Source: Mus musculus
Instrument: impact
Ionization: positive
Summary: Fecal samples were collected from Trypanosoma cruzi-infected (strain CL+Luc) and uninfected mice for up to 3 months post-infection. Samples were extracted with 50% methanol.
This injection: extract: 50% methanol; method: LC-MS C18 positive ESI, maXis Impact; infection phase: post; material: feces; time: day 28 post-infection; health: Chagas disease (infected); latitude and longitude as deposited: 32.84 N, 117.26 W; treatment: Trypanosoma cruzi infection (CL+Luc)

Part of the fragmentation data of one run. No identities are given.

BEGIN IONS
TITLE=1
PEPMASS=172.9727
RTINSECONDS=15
70.0733 100
71.0768 5
86.0672 8
98.0652 7
113.0783 35
116.0766 9
130.1057 10
159.0825 15
END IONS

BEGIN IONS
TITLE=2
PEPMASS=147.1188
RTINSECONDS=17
67.0617 3
84.0520 30
84.0881 100
85.0945 6
87.0507 7
100.1191 14
END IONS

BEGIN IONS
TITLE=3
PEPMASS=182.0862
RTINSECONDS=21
84.0888 5
91.0612 100
95.0560 45
104.1143 8
105.0514 10
107.0564 20
109.0712 4
113.0150 8
118.0718 11
119.0553 65
120.0598 4
123.0508 44
124.0515 4
131.0243 18
136.0818 72
137.0845 6
147.0517 5
148.0478 4
149.0352 20
153.0191 3
154.0383 4
156.9806 4
162.9993 6
165.0588 3
171.0319 3
174.9909 5
END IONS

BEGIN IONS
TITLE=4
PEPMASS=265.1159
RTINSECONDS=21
81.0526 9
98.9825 12
101.0156 7
119.0250 8
122.0773 100
123.0802 5
129.0086 6
131.0245 6
135.0046 4
143.0256 5
144.0538 37
144.9881 4
147.0200 8
154.9738 4
155.0258 4
161.0346 6
162.9990 17
164.0009 5
172.9836 7
173.0367 10
182.9676 4
190.9945 24
191.9957 5
192.9929 8
200.9780 10
218.9883 38
219.9901 8
220.9870 9
END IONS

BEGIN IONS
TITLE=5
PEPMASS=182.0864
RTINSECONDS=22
77.0449 3
91.0614 100
92.0642 5
95.0558 43
103.0612 4
104.1142 5
105.0516 8
107.0555 18
109.0704 4
113.0151 9
118.0703 6
119.0550 57
120.0593 4
123.0500 44
131.0254 18
136.0816 68
137.0858 5
147.0499 7
149.0360 20
171.0292 4
END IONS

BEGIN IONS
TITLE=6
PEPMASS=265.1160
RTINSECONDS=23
81.0532 6
86.1036 9
98.9823 10
116.9928 5
119.0252 8
122.0776 100
123.0803 9
129.0090 5
131.0259 4
132.1085 6
137.0525 5
143.0248 6
144.0535 37
144.9905 4
145.0412 4
147.0194 10
155.0252 6
161.0366 4
162.9981 11
173.0343 12
182.9702 4
189.0399 5
190.9947 16
192.9924 6
200.9784 7
218.9884 22
219.9889 4
220.9856 5
END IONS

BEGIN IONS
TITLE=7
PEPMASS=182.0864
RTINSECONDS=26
91.0615 100
92.0646 5
95.0561 43
103.0612 3
105.0510 10
107.0557 16
109.0716 6
117.0648 3
118.0717 8
119.0555 62
120.0595 5
123.0504 50
131.0251 8
136.0816 80
137.0837 3
147.0498 8
149.0354 8
165.0598 4
END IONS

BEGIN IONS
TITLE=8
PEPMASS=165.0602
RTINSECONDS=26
65.0477 5
77.0472 25
84.0875 21
84.9672 43
91.0611 39
95.0556 100
96.0578 6
102.9762 8
103.0605 15
105.0504 28
119.0234 15
119.0560 24
120.0620 8
121.0574 6
123.0495 33
124.0570 8
130.0933 9
136.9796 8
137.9930 5
147.0538 7
149.0511 6
154.9898 17
END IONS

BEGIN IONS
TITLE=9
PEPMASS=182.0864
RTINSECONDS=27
77.0461 3
91.0614 100
92.0644 5
95.0560 48
103.0608 3
105.0510 13
107.0554 19
109.0714 3
118.0713 8
119.0555 59
120.0589 3
123.0503 50
124.0529 3
131.0251 8
136.0817 66
137.0859 4
147.0493 8
148.0459 3
149.0348 6
END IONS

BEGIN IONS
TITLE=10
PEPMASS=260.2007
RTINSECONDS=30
84.0523 16
84.0881 100
84.9667 9
85.0914 11
86.1032 65
110.0763 8
129.0101 7
129.1088 10
130.0564 46
130.0920 23
131.0244 19
132.1089 41
147.0210 10
147.0828 17
147.1164 17
149.0356 14
161.0346 9
162.0658 9
168.1042 12
170.0457 7
170.0836 11
171.0920 6
190.9935 8
195.1185 35
200.1326 6
211.0328 6
213.1274 21
229.0479 19
END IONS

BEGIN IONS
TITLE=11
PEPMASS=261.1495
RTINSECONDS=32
84.0518 20
84.0876 77
84.9665 7
86.1040 100
110.0780 7
122.0792 8
129.0098 8
129.1093 11
130.0557 41
130.0923 18
132.1082 68
136.0809 6
147.0198 12
147.0815 6
147.1200 9
149.0347 7
170.0871 10
171.0873 6
173.0363 6
189.0148 7
193.0319 7
195.1185 17
200.1348 15
213.1281 17
219.0399 7
229.0464 8
246.0964 8
254.0582 7
END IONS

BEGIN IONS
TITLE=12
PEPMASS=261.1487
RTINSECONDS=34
84.0522 18
84.0880 100
86.1043 96
114.0623 6
122.0740 10
128.0343 7
129.0092 6
129.1083 13
130.0558 31
130.0928 17
131.0622 7
132.1078 39
143.0252 11
147.0169 10
147.0832 13
147.1182 20
148.0684 11
159.0186 7
161.0368 8
166.0783 8
170.0876 12
173.0332 7
182.1201 9
195.1177 22
200.1347 16
213.1281 16
246.0954 9
254.0589 9
END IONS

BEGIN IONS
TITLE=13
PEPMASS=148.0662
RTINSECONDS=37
84.0517 100
84.0885 75
85.0553 4
85.0929 11
87.0000 8
91.0610 7
98.9810 5
100.1194 8
103.0615 7
105.0099 4
128.0267 6
135.0023 6
END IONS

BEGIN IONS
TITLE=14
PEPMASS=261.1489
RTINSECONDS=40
84.0520 23
84.0881 100
85.0915 5
86.1035 79
102.0617 7
110.0761 7
120.0870 5
122.0760 5
129.1085 12
130.0562 16
130.0930 22
131.0597 5
136.0818 9
142.0550 6
147.0817 8
147.1196 9
148.0669 8
166.0774 17
167.0838 5
170.0859 4
181.1149 4
195.1191 10
200.1331 15
207.0225 4
208.0249 5
213.1281 5
236.9540 5
246.0947 11
END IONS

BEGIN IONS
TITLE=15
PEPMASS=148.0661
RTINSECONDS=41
77.0448 9
84.0513 100
84.0888 78
85.0551 5
85.0916 7
91.0619 7
94.0758 5
100.1177 6
102.0599 5
103.0620 10
105.0129 5
105.0515 6
END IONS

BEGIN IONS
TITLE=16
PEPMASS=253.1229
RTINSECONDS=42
84.0503 11
84.0881 55
86.1036 10
91.0613 14
98.0289 7
103.0582 12
110.0784 15
113.1141 7
118.0721 14
119.0560 31
120.0856 61
123.0499 44
129.1080 24
130.0936 20
136.0814 100
137.0516 34
144.0517 17
147.0502 23
147.1189 11
149.0780 14
150.0584 10
161.0753 15
163.0574 15
165.0603 61
182.0863 19
193.0655 15
216.9456 8
234.9563 50
END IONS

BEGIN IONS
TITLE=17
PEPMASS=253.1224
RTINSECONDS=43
84.0509 14
84.0878 35
86.1039 11
91.0616 12
110.0304 8
110.0778 16
113.1136 10
118.0719 20
119.0556 22
120.0877 63
123.0510 29
129.1087 16
130.0934 24
136.0810 100
137.0533 32
137.0840 9
141.1067 9
144.0499 10
147.1192 10
149.0772 17
150.0621 8
163.0547 9
165.0611 44
182.0867 13
193.0657 9
198.9351 12
234.9558 57
236.9521 9
END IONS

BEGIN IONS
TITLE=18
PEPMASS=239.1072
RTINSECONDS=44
70.0731 5
84.0875 18
86.1029 4
91.0609 18
95.0548 8
110.0785 6
118.0702 5
119.0556 30
123.0486 37
129.1098 6
130.0928 8
136.0817 100
137.0842 5
146.0675 4
147.0494 17
147.1172 8
150.0600 10
162.0614 17
165.0600 29
166.0617 5
174.0618 4
176.0761 4
179.0615 13
182.0854 7
203.9454 4
204.9495 3
209.0992 3
224.0967 6
END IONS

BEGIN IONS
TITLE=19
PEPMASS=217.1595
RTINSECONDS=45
70.0724 22
72.0885 100
84.0881 19
84.9672 8
86.1021 9
112.1172 4
116.0555 4
116.0763 29
118.0940 4
124.0316 4
125.0764 4
129.1090 5
130.0909 7
147.1208 4
152.9877 4
170.9963 6
174.9926 4
194.9523 5
202.1035 7
END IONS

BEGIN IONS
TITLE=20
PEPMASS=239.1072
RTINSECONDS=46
84.0521 6
84.0882 19
85.0915 4
86.1041 5
91.0615 17
95.0565 4
110.0777 4
118.0714 5
119.0546 30
123.0503 26
130.0922 13
134.0645 5
136.0814 100
137.0847 4
147.0497 17
147.1220 5
148.0813 4
150.0624 6
162.0619 12
165.0593 25
168.9297 4
179.0597 20
180.0619 4
182.0853 5
183.9179 5
193.1022 4
203.9448 7
224.0948 9
END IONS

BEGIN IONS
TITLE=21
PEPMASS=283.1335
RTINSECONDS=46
74.0671 6
84.0889 14
91.0609 7
98.9823 6
103.0595 6
110.0780 12
116.0761 8
119.0548 8
120.0870 100
121.0900 14
123.0519 24
123.0967 19
130.0950 6
135.0972 6
136.0822 73
141.1085 6
142.0938 6
145.0362 8
147.0487 13
152.0629 10
153.0482 6
162.0598 8
162.0974 7
165.0603 20
177.0588 13
182.0864 23
201.0473 6
263.9068 9
END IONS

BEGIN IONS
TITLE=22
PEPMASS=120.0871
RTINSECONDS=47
77.0462 33
91.0608 44
92.0625 5
95.0559 42
96.0582 5
102.0536 7
103.0607 100
104.0630 10
105.0513 78
106.0563 5
118.0713 7
120.0874 21
END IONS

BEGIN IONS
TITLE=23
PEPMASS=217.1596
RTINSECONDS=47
70.0737 23
72.0891 100
84.0888 20
86.1039 22
110.0795 7
116.0758 42
118.0930 5
120.0862 6
130.0653 5
154.9523 5
162.0594 5
174.9916 5
192.0045 4
202.1011 4
END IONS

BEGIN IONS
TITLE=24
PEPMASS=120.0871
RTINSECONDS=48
77.0462 32
91.0612 48
93.0757 3
95.0558 39
102.0514 7
103.0609 100
104.0638 8
105.0515 79
106.0550 4
117.0648 3
118.0712 5
120.0865 13
END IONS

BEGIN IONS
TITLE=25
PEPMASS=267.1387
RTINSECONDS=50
84.0879 12
98.9824 3
102.0627 4
103.0626 14
110.0769 8
116.9931 3
119.0530 6
120.0521 11
120.0874 100
121.0900 10
122.0748 4
123.0505 5
127.0914 3
129.1091 4
130.0923 8
136.0818 8
137.0531 7
138.0944 4
147.1193 5
149.0196 4
152.0650 6
154.9457 4
165.0592 4
166.0837 4
175.1222 3
234.9561 4
248.9739 3
264.9202 3
END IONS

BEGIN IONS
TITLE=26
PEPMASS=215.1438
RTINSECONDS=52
70.0732 39
72.0886 65
84.0882 17
84.9678 18
86.1042 5
116.0767 100
120.0879 9
129.1082 7
130.0922 5
161.0164 6
170.9697 8
174.9877 7
175.1277 6
176.9445 6
194.9529 5
END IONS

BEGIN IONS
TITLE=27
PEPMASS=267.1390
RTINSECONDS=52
84.0529 6
84.0882 9
86.1021 4
98.9818 5
103.0611 12
110.0778 8
120.0507 11
120.0868 100
121.0914 12
122.0759 6
123.0512 6
129.1076 5
130.0916 6
136.0799 6
137.0509 7
137.1154 3
147.1188 6
152.0696 3
153.0487 3
165.0599 6
175.1219 3
181.0979 3
183.1157 4
234.9591 4
END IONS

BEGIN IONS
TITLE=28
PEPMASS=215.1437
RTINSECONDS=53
70.0732 55
72.0892 76
84.0877 13
84.9672 42
86.1048 9
110.0781 7
116.0769 100
120.0892 5
122.0788 5
125.0785 8
147.1174 4
158.9334 6
174.9904 6
176.9426 7
176.9827 4
END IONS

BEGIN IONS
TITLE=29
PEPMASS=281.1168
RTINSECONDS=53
84.0522 4
84.0891 15
86.1041 6
103.0612 13
110.0775 6
120.0866 100
121.0876 8
123.0498 7
123.0952 5
129.1088 6
130.0916 8
134.1013 4
136.0812 15
146.0669 6
147.1167 10
151.1294 25
152.1333 5
153.0466 4
156.0822 5
157.0835 3
159.1010 3
165.0585 6
188.0730 3
219.1904 9
235.1832 24
236.1861 4
263.9080 3
END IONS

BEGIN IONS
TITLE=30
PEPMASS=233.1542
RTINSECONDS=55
74.0684 93
84.0536 7
84.0881 36
84.9662 13
86.1034 100
98.1045 7
98.9836 7
110.0800 10
120.0880 12
128.1141 13
129.1079 7
130.0930 15
132.1078 37
136.0820 7
142.1303 22
156.0792 9
158.9339 7
161.0562 7
168.9306 11
169.1369 8
169.9373 11
170.9701 7
187.1489 19
194.9524 9
198.9346 27
204.9525 9
216.9449 15
226.9720 8
END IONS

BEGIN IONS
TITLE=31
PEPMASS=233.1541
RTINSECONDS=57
69.0804 8
74.0681 99
84.0874 26
86.1041 100
91.0609 9
110.0768 24
120.0864 14
122.1034 8
128.1130 7
129.1078 7
130.0917 9
132.1089 42
142.1284 19
158.9339 8
169.1364 11
174.9881 8
183.9173 7
187.1479 17
198.9353 18
203.9449 10
216.9451 24
230.9328 9
END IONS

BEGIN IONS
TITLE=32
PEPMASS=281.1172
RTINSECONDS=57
72.0882 6
84.0513 11
84.0889 14
86.1027 12
103.0593 8
110.0775 15
115.0603 6
119.0532 9
120.0869 91
121.0918 12
129.1072 16
130.0930 8
134.1034 7
136.0825 18
146.0654 15
147.1195 9
150.1191 10
151.1284 36
152.0721 6
152.1323 12
156.0811 8
165.0564 12
169.0229 6
188.0773 10
219.1886 14
235.1861 100
236.1874 18
263.9051 8
END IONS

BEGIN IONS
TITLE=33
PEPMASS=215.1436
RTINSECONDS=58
70.0730 46
71.0779 6
72.0887 47
81.0540 5
84.0875 25
84.9672 26
86.1040 7
102.9770 9
110.0764 13
111.0639 5
116.0774 100
120.0860 5
129.1059 9
158.9337 7
168.9762 6
174.9926 5
176.9422 5
176.9825 6
203.9430 7
END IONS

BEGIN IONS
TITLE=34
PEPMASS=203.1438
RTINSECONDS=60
84.0889 11
86.1033 100
91.0617 4
93.0538 4
105.0490 4
120.0866 5
130.0737 5
132.1080 37
133.1095 5
138.9687 5
156.9789 8
167.0134 4
174.9899 28
184.9749 13
END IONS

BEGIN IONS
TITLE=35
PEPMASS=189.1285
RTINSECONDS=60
84.0876 12
84.9657 5
86.1034 100
132.1091 16
143.1241 5
END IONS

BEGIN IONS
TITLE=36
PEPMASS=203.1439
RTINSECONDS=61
70.0710 5
84.0881 6
86.1038 100
103.0607 4
110.0766 5
120.0871 8
132.1073 28
138.9667 4
146.0662 3
156.9804 14
158.9741 5
174.9908 33
176.9874 4
177.9844 8
178.9778 4
184.9749 18
END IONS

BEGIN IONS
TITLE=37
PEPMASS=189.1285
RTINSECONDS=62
84.0882 16
84.9672 6
86.1039 100
130.0945 4
132.1069 27
146.0615 4
174.9903 5
176.9875 8
END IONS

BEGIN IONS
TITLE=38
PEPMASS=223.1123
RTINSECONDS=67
70.0736 7
84.0897 7
95.0537 7
103.0612 17
107.0560 24
110.0806 6
118.0687 5
120.0870 100
121.0927 10
123.0517 8
130.0714 20
131.0788 6
132.0498 7
132.0866 8
143.0782 10
146.0669 9
156.9810 10
157.0794 5
158.1042 10
162.0596 9
174.9876 20
176.9867 5
184.9738 12
185.0904 8
206.1238 5
END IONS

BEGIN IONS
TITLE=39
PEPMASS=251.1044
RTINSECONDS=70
84.0881 5
110.0781 5
137.0519 16
174.9885 4
198.9356 12
203.9402 3
216.9445 16
234.9557 100
235.9558 5
END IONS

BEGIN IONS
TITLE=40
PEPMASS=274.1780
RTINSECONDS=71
84.0887 7
86.1034 14
129.1085 3
132.1084 4
157.1404 8
198.9366 12
216.9461 16
234.9561 100
235.9552 6
248.9493 4
252.9673 24
269.9252 3
END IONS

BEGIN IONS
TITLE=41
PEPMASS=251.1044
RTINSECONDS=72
84.0906 3
107.0572 4
110.0783 4
136.0812 4
137.0523 18
156.0817 3
198.9332 10
216.9469 12
234.9557 100
235.9623 3
END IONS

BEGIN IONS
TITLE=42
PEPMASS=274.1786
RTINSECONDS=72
84.0878 5
86.1036 13
110.0803 3
130.0914 3
157.1389 6
198.9343 14
203.1437 4
216.9458 15
234.9566 100
235.9566 5
236.9551 4
252.9664 25
END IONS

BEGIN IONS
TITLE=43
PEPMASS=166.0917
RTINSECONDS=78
84.9671 29
91.0611 9
93.0767 6
95.0551 5
102.9761 5
103.0609 81
104.0641 5
105.0508 15
107.0571 4
119.0793 4
120.0867 100
120.9868 3
121.0908 5
133.9857 3
142.9898 3
END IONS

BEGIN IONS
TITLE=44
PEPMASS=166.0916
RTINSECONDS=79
77.0453 4
79.0621 4
84.9669 37
91.0617 7
93.0768 8
95.0570 5
102.9770 3
103.0607 69
105.0514 14
118.0701 3
120.0871 100
121.0901 6
142.9899 8
END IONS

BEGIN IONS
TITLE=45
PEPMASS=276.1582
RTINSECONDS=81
86.1034 8
130.0913 3
132.1070 9
136.0821 6
143.1228 6
198.9353 8
213.9279 4
216.9452 14
234.9557 100
235.9569 12
236.9516 6
252.9646 29
253.9643 3
254.9650 4
257.9718 3
END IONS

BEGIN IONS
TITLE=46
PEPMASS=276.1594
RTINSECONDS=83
84.0872 4
84.9672 3
86.1034 15
120.0864 3
132.1085 11
136.0806 9
143.1244 4
169.9377 3
171.1178 3
198.9346 9
212.9246 3
213.9247 4
216.9445 11
234.9558 100
235.9574 10
236.9531 9
252.9655 24
END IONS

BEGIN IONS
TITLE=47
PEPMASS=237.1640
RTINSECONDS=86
70.0730 5
72.0878 6
84.0879 5
98.9823 5
107.0550 47
120.0868 18
147.1188 4
149.0662 5
165.0725 5
168.9311 6
169.9371 8
174.9885 4
179.9332 4
183.9160 12
184.9762 5
185.9342 11
186.9462 4
198.9342 12
201.9274 8
203.9440 12
204.9469 4
213.9279 6
216.9453 16
217.9427 6
218.0405 4
218.9443 4
220.1389 11
234.9563 100
END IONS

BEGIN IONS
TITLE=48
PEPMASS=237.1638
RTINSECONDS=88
72.0897 9
84.0884 5
98.9828 3
107.0554 58
110.0769 5
120.0874 8
129.1100 4
147.1190 5
149.0671 6
155.1211 4
158.0158 4
167.9235 6
169.9396 11
174.9896 5
179.9304 3
183.9195 6
184.9439 3
185.9283 4
186.9397 6
198.9370 17
201.9296 7
203.9440 14
204.9518 5
213.9274 4
216.9460 21
217.9392 4
220.1397 4
234.9548 100
END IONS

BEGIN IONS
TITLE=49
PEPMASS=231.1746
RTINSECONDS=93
69.0784 12
70.0727 6
74.0654 8
84.0894 11
84.9651 5
86.1036 100
87.1083 9
110.0774 10
130.0915 5
136.9572 4
158.9341 9
170.9708 5
176.9436 5
191.9427 5
198.9355 7
200.9503 7
212.9268 4
END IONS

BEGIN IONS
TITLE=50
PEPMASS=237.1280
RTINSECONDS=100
84.0865 5
103.0624 12
107.0527 10
120.0868 100
121.0726 3
121.0908 5
131.0570 4
144.0874 3
166.0910 13
167.9237 5
168.9287 3
169.9359 8
174.9932 4
183.9175 6
185.9324 6
186.9393 4
198.9365 11
201.9258 8
203.9436 10
204.9482 4
213.9274 4
216.9461 23
217.9431 3
234.9551 100
END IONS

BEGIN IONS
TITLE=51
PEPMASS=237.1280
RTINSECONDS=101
84.0880 4
103.0623 4
107.0543 6
110.0645 3
110.0777 5
120.0872 91
121.0904 10
130.0962 4
131.0562 4
147.1182 4
166.0925 15
167.9225 8
168.9300 3
169.9386 10
174.9929 5
183.9169 7
184.9735 3
185.9320 4
186.9392 3
198.9350 13
201.9295 8
203.9438 12
204.9495 6
208.9262 3
213.9281 4
216.9477 17
219.9384 3
234.9560 100
END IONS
